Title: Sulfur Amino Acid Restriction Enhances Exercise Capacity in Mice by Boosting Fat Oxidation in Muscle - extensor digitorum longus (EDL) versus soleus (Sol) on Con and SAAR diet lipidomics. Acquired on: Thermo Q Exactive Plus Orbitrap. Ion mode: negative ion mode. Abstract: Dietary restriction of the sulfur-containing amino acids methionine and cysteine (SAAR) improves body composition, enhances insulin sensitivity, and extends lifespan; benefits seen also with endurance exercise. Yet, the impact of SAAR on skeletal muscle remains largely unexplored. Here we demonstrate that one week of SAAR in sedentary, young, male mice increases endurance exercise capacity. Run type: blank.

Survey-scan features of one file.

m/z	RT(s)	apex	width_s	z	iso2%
383.317	716	9.9e4	13	1	-
325.311	718	2.1e5	18	1	-
341.223	723	1.5e5	11	1	29
595.529	723	8.2e4	11	1	-
488.151	723	7.1e4	17	-	-
283.264	725	5.7e7	10	1	2
365.267	725	1.5e6	10	1	3
444.106	725	1.0e6	10	1	90
983.876	725	3.8e5	10	1	24
567.536	725	3.7e5	7	1	-
448.099	725	3.2e5	10	1	-
447.271	725	2.6e5	11	1	-
762.633	725	1.7e5	11	-	-
223.028	725	1.6e5	11	-	-
589.518	725	1.5e5	8	1	-
379.252	725	1.1e5	10	-	-
504.117	725	1.1e5	14	1	70
529.274	725	1.0e5	11	1	-
421.299	725	8.0e4	10	-	-
239.060	725	7.6e4	7	-	-
565.521	725	7.4e4	11	1	-
423.224	725	7.0e4	8	-	-
221.852	725	6.8e4	33	-	-
963.908	725	6.5e4	7	1	-
221.889	726	1.4e5	11	-	-
219.892	726	1.3e5	13	-	-
490.147	726	8.9e4	13	-	-
368.242	726	8.6e4	10	-	-
654.303	728	7.6e4	10	1	-
283.107	729	1.5e5	10	-	-
698.606	733	6.6e5	11	1	13
671.587	733	3.7e5	11	1	32
621.372	733	8.8e4	9	1	-
695.632	735	7.9e5	13	1	12
795.593	736	2.2e5	16	1	30
339.327	736	1.6e5	24	-	-
309.280	738	4.1e5	11	1	-
813.565	739	6.3e4	10	1	-
715.600	741	4.8e6	10	1	14
718.575	741	3.8e6	11	1	12
691.556	741	2.0e6	11	1	34
815.562	741	1.4e6	11	1	20
701.585	741	1.8e5	10	1	18
769.572	741	1.1e5	10	1	-
787.530	741	7.3e4	11	1	-
537.489	742	1.8e5	11	1	-
507.478	745	4.2e5	11	1	-
570.474	745	6.5e4	10	-	-
577.520	745	6.5e4	14	-	-
654.303	746	8.2e4	9	1	-
317.830	746	6.4e4	64	-	-
721.647	755	1.7e5	14	1	-
724.622	756	1.4e5	17	1	-
364.322	756	8.6e4	10	1	-
697.603	756	8.5e4	14	-	-
551.504	756	6.5e4	11	1	-
821.608	758	6.9e4	17	1	-
297.280	759	2.2e5	11	1	-
741.616	762	1.1e6	14	-	-
744.590	762	9.4e5	14	1	-
717.572	762	5.0e5	14	-	-
841.578	762	3.4e5	16	1	-
397.332	762	2.0e5	11	1	-
521.494	762	7.5e4	10	1	-
732.591	766	1.2e5	14	1	-
705.571	769	6.5e4	13	1	-
745.609	779	9.7e4	17	-	-
459.327	781	1.1e6	14	1	6
495.304	782	8.0e4	13	1	29
723.663	788	5.6e6	13	1	13
726.637	788	4.9e6	11	1	11
699.619	788	2.8e6	11	1	36
823.624	788	1.6e6	14	1	-
777.632	788	1.6e5	13	1	-
821.631	788	7.9e4	8	1	-
803.654	788	6.4e4	11	1	-
709.647	789	2.9e5	11	1	16
795.592	789	1.2e5	25	1	-
367.358	791	2.2e5	14	1	-
672.292	792	1.4e5	11	1	-
817.569	792	9.3e4	18	-	-
786.641	792	6.8e4	13	-	-
743.631	793	3.7e7	11	1	13
746.605	793	2.5e7	13	1	12
729.616	793	1.1e6	13	1	15
797.603	793	7.0e5	13	1	11
825.631	793	5.2e5	17	1	11
967.880	793	2.6e5	11	1	32
683.606	793	2.6e5	14	1	22
844.451	793	2.4e5	13	1	81
995.785	793	2.0e5	13	1	23
742.968	793	1.6e5	8	1	-
949.766	793	1.3e5	14	1	38
745.282	793	1.0e5	10	-	-
801.546	793	8.6e4	11	1	-
720.203	793	7.8e4	10	-	-
818.610	793	6.6e4	10	1	-
848.446	793	6.5e4	11	1	-
719.587	795	1.3e7	13	1	36
843.593	795	7.8e6	14	1	22
311.296	795	1.5e6	10	1	1
841.596	795	3.4e5	13	1	-
939.849	795	2.6e5	11	1	25
742.990	795	2.0e5	14	-	-
981.768	795	1.3e5	13	1	30
773.640	795	1.3e5	13	1	-
790.611	795	1.1e5	11	1	-
995.912	795	7.8e4	6	1	-
411.348	795	7.0e4	28	-	-
815.561	796	4.9e5	20	-	-
747.261	796	1.4e5	15	1	-
805.645	796	8.9e4	10	1	-
847.454	798	8.6e4	14	-	-
519.348	799	3.9e5	11	1	-
579.535	800	1.5e5	13	1	-
337.311	802	7.9e5	11	1	-
667.600	802	1.4e5	13	1	-
670.574	802	9.7e4	11	-	-
643.556	802	7.3e4	9	-	-
381.374	805	1.4e5	27	1	-
549.525	806	3.3e5	11	1	9
744.592	816	1.6e5	130	-	-
383.353	816	8.5e4	21	1	-
700.325	818	4.1e5	10	1	7
733.602	819	8.8e4	13	1	-
757.647	820	1.8e5	13	1	-
325.311	826	1.6e5	11	1	-
425.364	826	1.3e5	14	1	-
775.642	828	6.5e4	9	-	-
997.868	830	2.7e5	11	1	38
786.302	830	9.2e4	31	1	-
679.625	833	6.6e4	20	1	-
409.311	835	7.5e4	10	-	-
692.325	836	1.9e5	10	1	-
751.694	839	2.6e5	11	1	13
754.669	839	2.3e5	11	1	15
851.656	839	7.1e4	16	1	-
771.662	845	1.4e6	11	1	17
774.637	845	1.2e6	13	1	13
871.624	845	3.8e5	11	1	21
749.616	845	3.0e5	16	1	12
658.240	846	1.2e5	11	1	38
439.379	846	6.8e4	21	1	-
700.325	847	1.1e6	10	1	6
703.300	847	8.7e4	11	-	-
682.285	847	7.1e4	11	-	-
685.258	849	1.1e5	10	1	-
663.569	855	2.9e5	13	1	13
409.405	855	1.5e5	14	1	-
621.583	855	1.2e5	11	1	-
339.327	859	6.8e5	10	1	-
804.293	859	1.7e5	13	1	-
591.573	863	2.9e5	10	1	-
365.343	865	7.1e4	13	-	-
689.585	867	1.0e5	14	1	-
423.421	869	1.1e5	33	1	-
718.316	875	1.2e6	10	1	5
694.271	875	4.2e5	10	1	33
721.291	875	9.4e4	10	1	-
790.289	877	8.3e4	27	-	-
817.308	880	2.7e5	39	-	-
814.334	882	8.3e5	39	1	7
453.395	885	8.5e4	13	1	-
353.343	889	2.8e5	13	1	-
723.330	889	6.5e4	10	-	-
720.356	890	3.3e5	10	1	9
713.290	902	4.4e5	11	1	7
686.271	902	4.2e5	11	1	36
710.315	902	3.2e5	11	1	-
595.542	905	3.6e6	13	1	8
571.498	905	1.0e6	13	1	33
663.630	905	1.0e5	13	1	-
535.521	905	8.0e4	10	1	-
598.517	906	1.7e6	11	1	8
695.505	906	3.8e5	13	1	16
581.527	906	1.2e5	10	1	-
818.310	906	1.0e5	17	1	-
832.325	907	3.3e6	10	1	7
808.280	907	8.6e5	11	1	36
835.299	907	7.1e5	10	1	6
292.062	909	6.5e4	251	-	-
633.620	914	2.1e5	11	1	12
451.452	914	1.3e5	20	1	-
747.544	914	7.3e4	46	-	-
449.362	917	7.9e4	10	-	-
367.358	919	1.5e6	11	1	4
528.200	919	9.7e4	11	-	-
530.197	919	9.1e4	10	-	-
664.310	920	7.6e4	10	-	-
679.637	924	2.0e5	13	1	-
682.612	924	1.6e5	11	1	-
752.534	926	9.2e4	26	1	-
677.435	927	1.3e5	13	1	-
465.468	927	1.0e5	44	1	-
655.593	927	7.0e4	11	1	-
750.562	929	2.2e5	36	-	-
605.479	929	7.4e4	13	1	-
935.292	932	9.2e4	13	1	-
725.515	932	8.9e4	26	1	-
932.318	933	3.1e5	13	1	9
799.567	933	2.9e5	13	1	20
908.274	933	8.9e4	11	1	33
699.604	934	1.1e6	14	1	-
702.580	934	7.8e5	13	1	11
749.558	934	4.4e5	40	-	-
675.561	934	3.2e5	13	1	40
748.387	940	4.9e5	11	1	11
481.426	940	8.5e4	16	-	-
751.361	940	8.2e4	10	-	-
709.564	942	7.2e4	11	-	-
726.563	943	2.0e5	27	-	-
997.856	944	1.2e5	13	-	-
381.374	946	5.8e5	24	1	-
701.515	946	7.6e4	25	1	-
705.678	949	9.1e4	13	1	-
725.559	950	4.0e5	30	-	-
725.620	950	3.3e5	16	-	-
728.596	950	1.9e5	14	1	-
701.578	950	1.0e5	14	-	-
741.321	951	1.4e6	11	1	8
738.346	951	1.2e6	11	1	9
714.302	951	8.7e5	11	1	36
727.530	953	2.6e5	30	1	-
623.574	954	5.0e6	11	1	10
626.548	954	1.9e6	11	1	9
751.574	954	1.7e6	33	1	14
599.529	954	1.2e6	11	1	32
723.537	954	4.8e5	13	1	-
563.554	954	9.1e4	8	1	-
609.559	956	1.4e5	13	1	-
677.545	956	7.0e4	10	-	-
695.547	958	8.2e4	14	1	-
675.667	960	2.0e5	11	1	-
729.529	961	1.1e5	27	-	-
754.548	964	2.2e5	33	1	-
493.499	966	1.4e5	37	1	-
707.668	967	1.1e6	13	1	11
710.643	967	5.6e5	13	1	14
807.631	967	1.8e5	17	1	-
683.624	968	2.8e5	13	1	37
692.342	968	7.9e4	11	1	-
973.810	970	1.1e5	13	1	67
421.205	970	7.7e4	304	-	-
556.231	970	7.0e4	13	-	-
981.872	970	6.5e4	16	1	-
395.389	971	1.0e6	13	1	5
997.855	971	2.3e5	16	1	29
558.228	971	6.4e4	11	-	-
713.621	975	1.7e5	13	1	-
781.612	975	6.4e4	11	1	-
727.637	977	6.3e6	13	1	12
730.611	977	3.2e6	13	1	12
703.592	977	1.5e6	13	1	35
827.598	977	1.1e6	13	1	23
507.515	977	1.2e5	41	-	-
700.618	977	1.1e5	83	-	-
923.854	977	8.1e4	11	1	-
951.886	978	6.9e4	13	-	-
377.086	980	1.2e5	286	-	-
627.521	981	1.6e5	11	1	-
776.418	985	6.4e5	11	1	12
779.392	985	9.8e4	11	1	-
747.722	988	6.9e4	24	1	-
653.537	991	1.6e5	14	1	-
754.593	994	8.5e4	31	-	-
766.377	995	3.2e6	11	1	9
769.352	995	2.6e6	11	1	9
742.333	995	1.4e6	11	1	40
409.405	995	2.9e5	18	1	-
866.339	995	1.3e5	13	1	-
962.596	997	6.9e4	17	-	-
651.605	998	2.2e6	13	1	10
654.580	998	6.2e5	13	1	10
627.561	998	4.2e5	13	1	33
679.553	998	1.4e5	14	1	-
981.873	1000	1.2e5	10	1	-
717.713	1001	1.8e5	16	1	-
735.695	1007	9.4e4	11	1	-
720.375	1008	8.9e4	10	1	-
535.546	1012	1.3e5	44	1	-
755.668	1014	6.6e5	13	1	14
758.644	1015	2.5e5	13	-	-
855.630	1015	9.5e4	11	1	-
423.421	1019	6.3e5	13	1	-
449.437	1021	9.9e4	11	-	-
655.552	1022	1.9e5	13	1	-
529.463	1022	1.7e5	11	1	-
807.422	1024	1.2e5	10	1	-
804.449	1025	6.9e5	11	1	14
681.568	1029	6.6e4	11	-	-
797.383	1033	3.5e6	13	1	9
770.364	1033	1.8e6	13	1	36
549.561	1033	1.2e5	42	1	-
794.409	1035	5.8e6	11	1	11
894.370	1035	2.1e5	13	1	27
990.627	1035	1.5e5	13	1	-
680.640	1035	7.0e4	16	-	-
780.393	1036	1.9e5	7	-	-
437.436	1039	1.9e5	10	1	-
759.759	1039	1.7e5	20	1	-
699.615	1041	2.5e5	90	-	-
623.610	1048	6.8e4	7	-	-
700.619	1055	1.2e5	34	-	-
683.582	1057	2.5e5	11	1	-
451.452	1060	4.6e5	15	1	-
832.480	1062	5.9e5	13	1	12
477.468	1062	1.4e5	14	1	-
835.454	1062	7.3e4	8	-	-
754.695	1065	1.1e5	15	1	-
710.670	1066	1.0e5	10	1	-
578.596	1069	6.9e4	28	-	-
822.440	1070	8.5e6	11	1	11
825.414	1070	3.4e6	11	1	11
798.395	1070	1.6e6	11	1	40
922.401	1070	3.4e5	11	1	22
808.424	1070	1.0e5	15	-	-
283.415	1070	6.5e4	55	-	-
801.807	1072	1.5e5	18	1	-
577.593	1077	1.4e5	41	-	-
760.307	1077	6.6e4	6	-	-
465.468	1079	1.4e5	13	1	-
798.720	1079	8.7e4	13	-	-
591.608	1083	1.4e5	42	1	-
768.710	1083	7.4e4	13	1	-
736.681	1084	7.0e4	8	-	-
808.740	1091	6.3e4	13	-	-
860.512	1093	4.5e5	13	1	16
981.860	1094	2.3e5	14	1	-
782.724	1094	2.0e5	11	1	-
738.698	1096	1.5e5	11	-	-
479.483	1097	3.9e5	11	1	-
605.624	1097	6.5e4	30	-	-
843.853	1098	1.2e5	32	1	-
505.499	1098	7.0e4	14	-	-
836.456	1100	9.9e4	14	1	-
850.471	1101	8.0e6	11	1	13
853.445	1101	2.7e6	11	1	14
826.426	1101	1.2e6	11	1	42
950.433	1101	3.1e5	13	1	22
760.309	1101	6.8e4	10	-	-
619.640	1103	1.6e5	37	-	-
758.971	1104	7.9e4	13	1	-
255.361	1105	6.4e4	11	-	-
796.739	1108	1.3e5	11	1	-
860.449	1110	7.8e4	214	-	-
982.773	1110	7.2e4	90	-	-
752.716	1110	6.8e4	10	1	-
989.922	1111	1.2e5	10	1	-
971.875	1111	7.0e4	32	1	-
620.643	1111	6.4e4	38	-	-
493.499	1112	1.0e5	15	-	-
764.713	1112	8.4e4	11	-	-
985.841	1117	6.7e4	10	1	72
949.766	1118	6.5e4	126	1	-
888.543	1121	2.8e5	11	1	15
766.729	1121	1.7e5	11	1	-
810.756	1121	1.6e5	11	1	-
633.656	1121	1.3e5	41	1	-
647.672	1121	6.8e4	24	-	-
885.901	1122	1.2e5	17	1	-
403.264	1128	6.7e4	80	-	-
878.502	1129	6.8e6	11	1	13
881.475	1129	1.5e6	11	1	14
854.457	1129	7.9e5	11	1	41
507.514	1129	3.0e5	13	1	-
978.464	1129	2.5e5	13	1	24
723.594	1129	8.6e4	187	-	-
864.487	1131	9.0e4	27	1	-
662.690	1132	7.5e4	39	-	-
824.770	1133	7.3e4	10	-	-
780.745	1135	1.1e5	11	1	-
298.943	1136	1.1e5	143	-	-
711.009	1136	7.2e4	142	-	-
661.687	1138	1.4e5	36	-	-
792.744	1138	1.0e5	8	-	-
729.678	1138	6.9e4	8	-	-
758.942	1139	1.2e5	34	-	-
684.601	1139	7.9e4	41	-	-
862.444	1139	7.7e4	261	-	-
521.530	1142	8.9e4	20	-	-
961.770	1142	8.1e4	13	-	-
767.686	1142	7.2e4	43	-	-
863.617	1143	6.9e4	38	-	-
927.947	1145	9.4e4	24	1	-
794.760	1146	1.8e5	11	1	-
916.573	1146	1.7e5	10	1	-
838.788	1146	1.1e5	10	-	-
966.870	1146	9.1e4	8	-	-
748.387	1147	7.0e4	100	-	-
680.638	1147	6.4e4	109	-	-
675.703	1152	1.6e5	34	1	-
987.786	1152	1.6e5	18	1	-
892.518	1152	6.5e4	18	-	-
760.297	1153	1.4e5	14	-	-
283.416	1153	8.2e4	103	-	-
906.533	1154	4.2e6	11	1	16
909.505	1154	7.7e5	10	1	13
760.311	1154	1.1e5	21	-	-
989.756	1154	7.8e4	17	1	-
882.488	1156	3.5e5	13	1	39
